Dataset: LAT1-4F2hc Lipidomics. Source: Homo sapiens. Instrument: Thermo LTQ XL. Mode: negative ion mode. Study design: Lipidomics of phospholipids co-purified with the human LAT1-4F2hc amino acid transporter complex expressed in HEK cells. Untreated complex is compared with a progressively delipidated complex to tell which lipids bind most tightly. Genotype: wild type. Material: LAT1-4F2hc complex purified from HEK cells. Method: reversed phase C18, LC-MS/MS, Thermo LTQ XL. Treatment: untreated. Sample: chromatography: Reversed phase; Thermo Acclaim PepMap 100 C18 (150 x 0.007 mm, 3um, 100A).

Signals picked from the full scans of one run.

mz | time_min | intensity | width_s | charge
423.417 | 43.18 | 5.9e3 | 13 | -
587.899 | 43.20 | 1.1e4 | 9 | -
508.663 | 43.20 | 9.5e3 | 32 | -
413.731 | 43.20 | 7.7e3 | 37 | -
480.741 | 43.22 | 1.4e4 | 111 | -
1335.528 | 43.22 | 9.3e3 | 24 | -
480.966 | 43.22 | 7.8e3 | 34 | -
510.878 | 43.27 | 7.0e3 | 11 | -
875.449 | 43.29 | 3.5e4 | 10 | 1
596.707 | 43.29 | 1.0e4 | 42 | -
646.634 | 43.29 | 9.8e3 | 36 | -
586.679 | 43.29 | 8.2e3 | 57 | -
485.136 | 43.29 | 6.7e3 | 11 | -
538.699 | 43.35 | 1.1e4 | 66 | -
804.445 | 43.35 | 1.0e4 | 30 | -
800.409 | 43.35 | 8.2e3 | 27 | -
638.603 | 43.37 | 9.7e3 | 28 | -
744.490 | 43.37 | 9.7e3 | 11 | -
970.288 | 43.37 | 8.9e3 | 8 | -
686.749 | 43.37 | 8.1e3 | 33 | -
1315.469 | 43.39 | 8.0e3 | 11 | -
587.928 | 43.41 | 1.3e4 | 12 | -
740.452 | 43.41 | 8.6e3 | 35 | -
587.721 | 43.43 | 2.0e4 | 12 | -
666.691 | 43.43 | 1.3e4 | 61 | -
618.762 | 43.45 | 1.1e4 | 20 | -
466.724 | 43.45 | 8.3e3 | 23 | -
502.845 | 43.45 | 7.2e3 | 40 | -
529.648 | 43.47 | 1.1e4 | 21 | -
482.739 | 43.47 | 7.7e3 | 19 | -
411.734 | 43.47 | 7.2e3 | 23 | -
480.966 | 43.52 | 7.3e3 | 16 | -
587.513 | 43.54 | 8.7e3 | 22 | -
570.832 | 43.54 | 6.4e3 | 40 | -
556.592 | 43.62 | 1.0e4 | 115 | -
420.786 | 43.67 | 6.6e3 | 16 | -
409.104 | 43.67 | 4.7e3 | 30 | -
1187.978 | 43.73 | 9.5e3 | 29 | -
1317.468 | 43.79 | 8.7e3 | 18 | -
1277.569 | 43.85 | 2.3e4 | 28 | -
